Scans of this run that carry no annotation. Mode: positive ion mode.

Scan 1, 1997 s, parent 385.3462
73.0090;6.0
91.0490;26.7
95.1230;6.2
99.0480;24.1
123.0010;6.2
148.9521;20.5
166.9310;14.6
221.1080;37.8
225.0081;100.0
227.0350;19.3
239.0250;37.3
281.1210;6.7
295.0911;16.0
298.9861;24.2

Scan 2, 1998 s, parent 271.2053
56.9090;47.7
68.9751;36.0
81.1010;31.1
88.0240;45.6
95.0780;42.4
97.1361;27.3
98.9941;32.8
109.0430;27.3
130.0271;27.3
141.9890;100.0
146.9770;39.8
211.0290;45.4
228.9980;50.0
253.1540;31.5

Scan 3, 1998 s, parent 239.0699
56.9841;50.2
58.9050;14.7
69.0110;16.2
73.0830;30.4
81.0230;24.9
89.0900;52.1
90.9371;64.5
95.0950;38.5
105.0940;51.3
109.0890;20.0
123.0590;32.8
162.9521;17.1
183.1101;15.5
220.9680;100.0

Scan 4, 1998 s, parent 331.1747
54.9800;6.1
56.9240;6.3
71.0620;7.9
73.0220;6.4
80.9930;8.2
83.1080;7.2
91.0130;10.5
95.0761;7.9
99.0070;100.0
108.0710;16.5
109.0811;7.2
176.9270;9.0
271.1110;11.0
313.1740;6.2

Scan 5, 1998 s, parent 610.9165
73.0770;8.3
221.1080;8.5
221.9851;10.9
239.0761;16.8
284.8510;10.5
288.1451;8.4
299.1600;12.9
300.0440;18.9
355.0450;59.6
356.0260;100.0
384.7640;11.1
510.9850;10.2
514.8210;9.3
592.6011;17.6

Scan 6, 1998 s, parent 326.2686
56.9621;46.7
59.0080;57.1
61.9900;17.0
70.9810;16.1
85.1200;11.3
88.0390;43.1
89.0561;13.5
116.9311;19.5
121.1371;22.1
164.9640;12.8
175.1320;10.0
183.0330;35.3
241.9931;100.0
308.9831;10.3

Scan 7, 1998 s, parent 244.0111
57.0050;8.2
69.0120;41.0
72.9931;5.7
83.0420;16.4
97.0011;5.3
101.1150;7.7
111.1180;8.4
114.0080;7.3
115.0380;100.0
123.1021;4.6
144.8221;4.5
150.8831;6.8
161.9680;24.2
217.9211;12.5

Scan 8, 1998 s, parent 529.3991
103.0891;2.0
104.1060;67.6
184.0441;100.0
346.4140;3.9
511.3490;17.1

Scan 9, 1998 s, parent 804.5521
86.0870;12.3
146.9140;14.8
184.0550;43.2
185.0120;5.1
313.2881;5.8
495.3030;10.5
551.3920;7.7
599.5261;7.9
607.4360;9.1
621.5820;100.0
663.2161;2.8
663.5240;3.3
745.5601;36.3
746.1340;2.2

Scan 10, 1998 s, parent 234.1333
42.9030;12.2
44.9110;26.4
55.0380;16.7
57.0091;9.1
71.0610;11.1
83.0511;13.6
89.0761;9.2
101.0920;8.6
110.9900;45.8
129.0450;13.4
155.0661;54.2
173.0820;73.8
199.1750;9.0
217.1581;100.0

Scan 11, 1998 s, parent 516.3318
56.9800;9.2
73.9480;13.6
83.0310;15.5
88.1160;15.4
119.1510;100.0
127.1111;14.3
135.1000;27.3
155.0640;12.3
327.2670;23.9
355.2710;99.4
369.8310;9.9
404.3621;15.3
460.0490;18.2
472.0451;9.9

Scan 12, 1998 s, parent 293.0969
57.0300;8.4
58.9391;9.2
97.0671;7.5
101.0680;69.0
107.1181;6.7
109.0881;6.7
111.1110;5.5
123.0620;100.0
148.9440;26.0
151.0381;6.6
197.0410;15.3
233.1400;5.8
237.2180;8.2
275.0821;5.8

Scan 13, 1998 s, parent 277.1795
56.9960;65.1
57.9801;47.1
59.9210;49.0
146.9501;21.2
165.0570;31.1
165.9600;48.9
178.9980;24.8
204.0430;35.9
221.2110;30.4
222.1230;75.1
231.9791;36.8
235.1940;20.4
236.2120;100.0
260.1561;39.6

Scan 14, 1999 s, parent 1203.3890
147.0470;17.2
224.9931;45.2
284.9730;44.2
299.1381;22.5
341.1620;44.0
355.1030;100.0
356.2290;36.9
358.9090;66.1
359.2720;31.9
359.9861;18.3
429.1070;18.6
656.8080;17.4
734.0751;18.9
764.0881;17.5

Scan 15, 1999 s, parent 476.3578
73.0480;12.8
149.0260;63.2
167.0361;47.9
221.1071;70.2
224.9950;90.9
226.9720;16.3
239.0551;100.0
280.9960;18.7
295.0681;83.4
299.0500;86.4
313.0850;15.9
355.0350;15.9
369.1250;79.5
381.3250;46.7

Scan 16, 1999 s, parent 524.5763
59.9800;2.1
82.9570;2.5
86.0890;6.6
183.9790;100.0
257.9030;2.8
341.3180;2.2
370.9190;5.8
397.7600;2.7
398.7550;27.9
440.7230;9.1
482.7480;3.9
506.4210;15.8

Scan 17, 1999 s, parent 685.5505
184.0350;4.6
225.1310;8.0
238.9800;4.3
282.2501;8.0
283.3490;4.2
354.8990;7.4
356.0000;5.5
359.0060;14.3
359.8850;10.3
429.1470;4.8
430.0420;4.9
570.6100;100.0
649.7090;11.3
667.7610;26.7

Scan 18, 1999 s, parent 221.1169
57.0191;12.9
73.0530;100.0
73.9930;63.2
86.9970;9.8
91.0141;92.2
92.0140;48.3
95.0430;14.7
96.0581;13.6
138.0651;13.7
162.0311;12.1
165.9430;23.9
176.0960;7.5
180.1160;16.9
193.9800;9.8

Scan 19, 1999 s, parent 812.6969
86.0930;4.6
124.9710;2.1
184.0331;100.0
185.0121;14.3
264.2990;24.8
265.2920;24.7
266.3000;6.8
282.2610;2.3
283.2640;2.5
616.7310;4.7
634.6790;7.1
796.7220;5.3

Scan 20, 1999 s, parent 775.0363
184.0260;21.9
221.1111;6.9
224.9530;7.1
238.9260;7.9
240.0520;6.2
314.3800;58.1
315.2981;100.0
425.9510;7.3
467.8480;10.2
510.0440;16.7
513.8400;11.6
541.8950;8.9
577.9440;8.1
714.9631;8.6

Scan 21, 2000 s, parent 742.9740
95.1120;5.1
184.0360;100.0
411.6731;7.0
412.0650;5.9
425.7230;6.2
426.7660;7.2
453.7790;15.9
495.7300;17.5
496.3781;5.3
510.7470;19.3
511.1250;13.7
536.9171;6.9
537.9641;36.4
619.8821;35.4

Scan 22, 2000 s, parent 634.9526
264.2071;40.5
265.3000;89.2
266.2900;61.1
385.7850;41.5
399.7590;41.8
427.8770;71.7
441.7860;34.4
442.6730;36.0
469.7071;55.6
470.0641;45.1
484.7820;36.8
511.8670;100.0
526.8090;39.5
553.9730;64.1

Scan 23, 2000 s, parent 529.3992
56.9981;2.6
86.0770;3.0
95.1190;2.4
104.1080;60.4
105.0830;16.4
127.1680;3.7
184.1281;100.0
185.0930;14.2
283.2851;2.9
347.1740;2.6
369.2321;14.9
470.0961;2.7
474.2241;3.6
512.3270;26.4

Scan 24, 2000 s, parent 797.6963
86.0031;4.5
184.1091;100.0
185.0840;10.0
264.2360;15.9
265.2430;25.0
266.2581;10.7
267.2260;2.0
635.6271;2.7
797.7031;10.2

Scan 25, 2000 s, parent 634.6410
252.2290;9.6
253.2540;13.6
264.2751;100.0
266.2721;46.7
282.3181;19.7
283.2981;22.2
356.7470;8.0
384.8170;11.2
426.8260;12.9
468.9320;11.7
510.8580;13.3
553.1300;8.0
616.6710;14.9
634.6340;41.1

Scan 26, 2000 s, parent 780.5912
86.1071;20.7
146.9480;37.0
184.0621;100.0
264.1990;3.0
465.3250;3.0
575.5920;30.2
597.6290;90.0
721.6071;45.2

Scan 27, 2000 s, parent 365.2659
57.0080;62.7
59.0371;60.7
69.0060;100.0
81.0981;43.2
83.0290;83.7
85.0470;52.4
95.1250;57.6
109.0160;65.5
123.1360;49.8
163.0750;46.4
252.1120;44.6
263.1611;53.5
305.2981;80.8
329.2021;55.9

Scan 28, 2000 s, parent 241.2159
54.9270;78.9
56.9561;100.0
68.9730;74.3
71.0070;52.7
82.9871;96.8
85.0140;44.4
95.0760;86.3
97.0780;93.9
105.0800;45.3
109.1001;60.6
110.9790;76.9
157.0330;43.6
185.1160;79.8
223.1330;84.3

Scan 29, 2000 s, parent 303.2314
54.9380;23.1
57.0060;22.0
82.9820;20.0
95.0820;33.3
99.0410;100.0
100.0100;19.7
109.0730;30.7
121.1430;20.3
123.0800;25.5
135.1181;26.7
149.0150;29.7
163.1131;30.2
257.1430;29.4
285.2780;39.9

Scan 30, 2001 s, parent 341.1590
54.9211;18.7
56.9091;16.6
68.9370;7.0
71.0110;14.9
72.9881;81.0
81.0830;9.8
82.9430;7.1
84.9740;8.0
91.0120;80.4
97.1260;6.0
99.0301;100.0
109.1270;6.9
268.9850;4.6
325.0031;40.8

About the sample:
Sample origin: Homo sapiens
Acquired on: Orbitrap Eclipse
Preparation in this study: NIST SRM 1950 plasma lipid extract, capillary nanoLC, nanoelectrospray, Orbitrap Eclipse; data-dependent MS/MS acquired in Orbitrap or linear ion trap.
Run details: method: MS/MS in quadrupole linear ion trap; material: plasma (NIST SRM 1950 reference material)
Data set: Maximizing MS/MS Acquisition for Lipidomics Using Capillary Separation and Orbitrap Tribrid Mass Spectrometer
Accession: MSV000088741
